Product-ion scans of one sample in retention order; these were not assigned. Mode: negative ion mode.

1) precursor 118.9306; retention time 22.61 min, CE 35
{59.014, 1.000}

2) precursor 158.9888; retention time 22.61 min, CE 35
{61.018, 0.053}
{59.013, 1.000}

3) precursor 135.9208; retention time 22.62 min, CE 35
{82.991, 0.132}
{73.088, 0.133}
{70.884, 0.142}
{61.988, 1.000}
{51.016, 0.163}

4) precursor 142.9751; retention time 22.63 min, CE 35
{59.014, 1.000}

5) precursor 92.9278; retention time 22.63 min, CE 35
{65.998, 0.593}
{65.014, 0.649}
{59.013, 1.000}
{57.241, 0.427}

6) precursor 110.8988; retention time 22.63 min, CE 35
{55.941, 0.797}
{50.059, 1.000}

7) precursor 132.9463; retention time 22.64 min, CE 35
{113.278, 0.254}
{105.623, 0.261}
{96.167, 0.288}
{66.918, 0.242}
{59.013, 1.000}
{57.178, 0.243}
{55.784, 0.278}

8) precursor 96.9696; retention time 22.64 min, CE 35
{76.364, 0.254}
{76.307, 0.256}
{60.993, 1.000}
{60.681, 0.315}
{55.906, 0.245}
{55.748, 0.264}
{53.063, 0.260}
{52.778, 0.245}
{52.264, 0.290}
{50.642, 0.245}

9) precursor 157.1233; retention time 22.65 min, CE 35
{59.014, 1.000}

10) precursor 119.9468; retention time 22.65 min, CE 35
{60.017, 0.068}
{59.014, 1.000}

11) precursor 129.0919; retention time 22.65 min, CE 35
{88.876, 0.798}
{80.994, 1.000}
{73.987, 0.817}
{54.064, 0.900}

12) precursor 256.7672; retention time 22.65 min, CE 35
{173.934, 0.088}
{160.206, 0.088}
{160.179, 0.098}
{158.195, 0.096}
{150.013, 0.093}
{150.001, 0.099}
{127.922, 0.089}
{114.146, 0.091}
{108.902, 1.000}
{59.013, 0.450}

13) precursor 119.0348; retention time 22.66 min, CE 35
{59.014, 1.000}

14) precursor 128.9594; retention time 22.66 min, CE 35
{120.065, 0.859}
{106.904, 0.930}
{96.086, 0.951}
{83.953, 0.869}
{66.984, 1.000}
{59.013, 0.919}

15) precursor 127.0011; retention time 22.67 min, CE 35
{96.030, 0.094}
{68.098, 0.078}
{63.070, 0.081}
{59.014, 1.000}
{58.090, 0.080}
{56.908, 0.077}

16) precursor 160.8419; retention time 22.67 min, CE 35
{160.841, 1.000}
{152.108, 0.286}
{97.861, 0.214}
{95.949, 0.231}
{61.988, 0.256}
{59.013, 0.665}

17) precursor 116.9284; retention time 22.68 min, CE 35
{116.928, 0.662}
{114.108, 0.230}
{99.925, 1.000}
{59.013, 0.858}

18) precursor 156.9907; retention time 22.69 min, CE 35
{59.014, 1.000}

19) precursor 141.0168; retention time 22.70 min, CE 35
{59.014, 1.000}

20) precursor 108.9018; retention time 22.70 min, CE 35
{84.734, 0.996}
{81.611, 1.000}
{77.164, 0.925}
{67.456, 0.860}
{56.061, 0.858}
{54.753, 0.997}
{53.132, 0.865}

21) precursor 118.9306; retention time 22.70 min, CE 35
{59.014, 1.000}

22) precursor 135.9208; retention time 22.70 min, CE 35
{120.779, 0.131}
{118.235, 0.133}
{116.891, 0.141}
{98.995, 0.127}
{98.374, 0.132}
{97.445, 0.130}
{64.844, 0.123}
{63.393, 0.144}
{61.988, 1.000}
{52.096, 0.128}

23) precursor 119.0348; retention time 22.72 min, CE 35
{59.014, 1.000}

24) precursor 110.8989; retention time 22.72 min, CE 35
{99.234, 0.936}
{97.682, 0.771}
{96.531, 0.851}
{87.978, 0.948}
{84.415, 1.000}
{83.806, 0.784}
{80.306, 0.788}
{64.920, 0.815}
{56.337, 0.857}

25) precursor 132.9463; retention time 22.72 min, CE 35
{109.004, 0.342}
{62.030, 0.313}
{59.896, 0.342}
{59.013, 1.000}

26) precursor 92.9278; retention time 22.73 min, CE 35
{77.388, 0.588}
{69.794, 0.631}
{65.014, 1.000}
{63.958, 0.533}
{59.013, 0.720}
{58.620, 0.560}

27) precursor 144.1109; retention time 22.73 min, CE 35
{144.111, 1.000}
{99.925, 0.496}
{91.093, 0.347}
{86.997, 0.348}
{67.960, 0.361}
{61.988, 0.670}
{59.013, 0.565}

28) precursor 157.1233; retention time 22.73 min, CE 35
{59.014, 1.000}

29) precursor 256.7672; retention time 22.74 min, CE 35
{108.902, 1.000}
{63.026, 0.091}
{59.014, 0.488}
{58.086, 0.089}

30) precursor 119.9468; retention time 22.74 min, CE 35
{60.017, 0.066}
{59.014, 1.000}

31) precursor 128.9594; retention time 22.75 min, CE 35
{123.956, 0.884}
{92.096, 1.000}
{82.035, 0.827}

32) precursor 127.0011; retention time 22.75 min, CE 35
{117.066, 0.098}
{115.245, 0.094}
{92.729, 0.084}
{85.185, 0.088}
{82.351, 0.090}
{75.107, 0.084}
{59.013, 1.000}

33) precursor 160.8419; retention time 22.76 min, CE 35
{160.842, 1.000}
{152.102, 0.200}
{134.025, 0.199}
{107.010, 0.204}
{100.943, 0.182}
{65.995, 0.195}
{61.988, 0.223}
{60.017, 0.195}
{59.013, 0.470}

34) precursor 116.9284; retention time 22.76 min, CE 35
{116.928, 1.000}
{99.925, 0.789}
{66.589, 0.240}
{59.013, 0.984}
{53.486, 0.279}
{50.179, 0.247}

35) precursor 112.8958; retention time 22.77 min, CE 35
{100.568, 0.782}
{72.834, 0.786}
{68.995, 1.000}
{66.014, 0.839}
{59.570, 0.895}

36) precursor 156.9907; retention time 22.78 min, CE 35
{59.014, 1.000}

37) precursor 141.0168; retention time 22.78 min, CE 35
{59.014, 1.000}

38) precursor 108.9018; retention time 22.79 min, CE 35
{81.418, 0.640}
{67.387, 0.621}
{64.358, 0.720}
{59.163, 0.637}
{58.063, 0.656}
{54.920, 0.699}
{53.673, 0.706}
{53.169, 0.682}
{52.445, 1.000}
{50.109, 0.639}

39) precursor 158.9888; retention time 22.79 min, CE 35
{61.018, 0.051}
{59.014, 1.000}

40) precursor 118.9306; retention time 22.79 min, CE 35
{59.014, 1.000}

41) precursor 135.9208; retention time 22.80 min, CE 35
{74.662, 0.179}
{68.533, 0.202}
{63.966, 0.162}
{61.988, 1.000}
{53.483, 0.173}
{51.010, 0.172}

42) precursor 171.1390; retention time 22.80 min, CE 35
{171.138, 1.000}
{96.107, 0.770}
{90.092, 0.735}

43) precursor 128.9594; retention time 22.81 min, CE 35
{80.996, 1.000}
{73.073, 0.932}
{67.047, 0.866}
{60.054, 0.918}
{53.034, 0.906}

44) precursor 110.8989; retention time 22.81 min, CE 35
{98.356, 0.914}
{82.135, 1.000}
{65.511, 0.916}
{55.299, 0.968}

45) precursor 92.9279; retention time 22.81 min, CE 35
{88.493, 0.762}
{79.901, 1.000}
{72.430, 0.761}
{65.014, 0.825}
{59.013, 0.961}
{56.545, 0.783}

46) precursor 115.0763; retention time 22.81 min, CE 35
{115.076, 1.000}
{65.232, 0.431}

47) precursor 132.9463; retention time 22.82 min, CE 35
{124.368, 0.262}
{74.415, 0.272}
{72.269, 0.252}
{65.076, 0.272}
{59.013, 1.000}
{58.287, 0.252}
{55.460, 0.240}

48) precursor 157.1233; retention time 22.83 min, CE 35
{59.014, 1.000}

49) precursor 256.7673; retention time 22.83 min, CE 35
{200.247, 0.121}
{154.159, 0.128}
{120.085, 0.127}
{108.901, 1.000}
{59.013, 0.486}
{58.016, 0.110}
{55.026, 0.112}

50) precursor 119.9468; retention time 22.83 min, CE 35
{60.017, 0.067}
{59.014, 1.000}

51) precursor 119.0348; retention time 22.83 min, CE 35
{59.014, 1.000}

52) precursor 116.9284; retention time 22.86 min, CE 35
{116.928, 0.690}
{110.848, 0.213}
{99.926, 1.000}
{93.084, 0.197}
{69.043, 0.200}
{59.934, 0.220}
{59.013, 0.789}

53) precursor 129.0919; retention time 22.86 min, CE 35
{129.092, 1.000}
{109.045, 0.838}
{99.045, 0.758}
{91.891, 0.805}

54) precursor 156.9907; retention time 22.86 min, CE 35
{59.014, 1.000}

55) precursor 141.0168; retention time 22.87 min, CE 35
{59.014, 1.000}

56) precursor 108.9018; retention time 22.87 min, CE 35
{99.057, 0.881}
{72.066, 1.000}
{68.979, 0.895}
{51.959, 0.955}

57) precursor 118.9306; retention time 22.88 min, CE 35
{59.014, 1.000}

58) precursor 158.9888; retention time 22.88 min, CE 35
{61.018, 0.059}
{59.014, 1.000}

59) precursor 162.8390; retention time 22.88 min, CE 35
{162.838, 0.947}
{141.905, 0.231}
{135.059, 0.267}
{133.027, 0.231}
{84.913, 0.224}
{61.988, 1.000}

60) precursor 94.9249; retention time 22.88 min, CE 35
{84.191, 0.427}
{76.970, 1.000}
{74.726, 0.434}
{73.543, 0.458}
{70.032, 0.484}
{69.759, 0.420}
{52.665, 0.411}
{51.893, 0.439}

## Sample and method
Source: Vibrio cholerae
Acquired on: Thermo Fusion Orbitrap
Study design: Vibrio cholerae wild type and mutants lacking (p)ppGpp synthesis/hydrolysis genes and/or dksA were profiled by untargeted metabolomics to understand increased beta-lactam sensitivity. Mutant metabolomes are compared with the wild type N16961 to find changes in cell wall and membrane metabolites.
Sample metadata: genotype: wild type; material: bacterial cells; strain: N16961 background; method: hilic neg
Dataset: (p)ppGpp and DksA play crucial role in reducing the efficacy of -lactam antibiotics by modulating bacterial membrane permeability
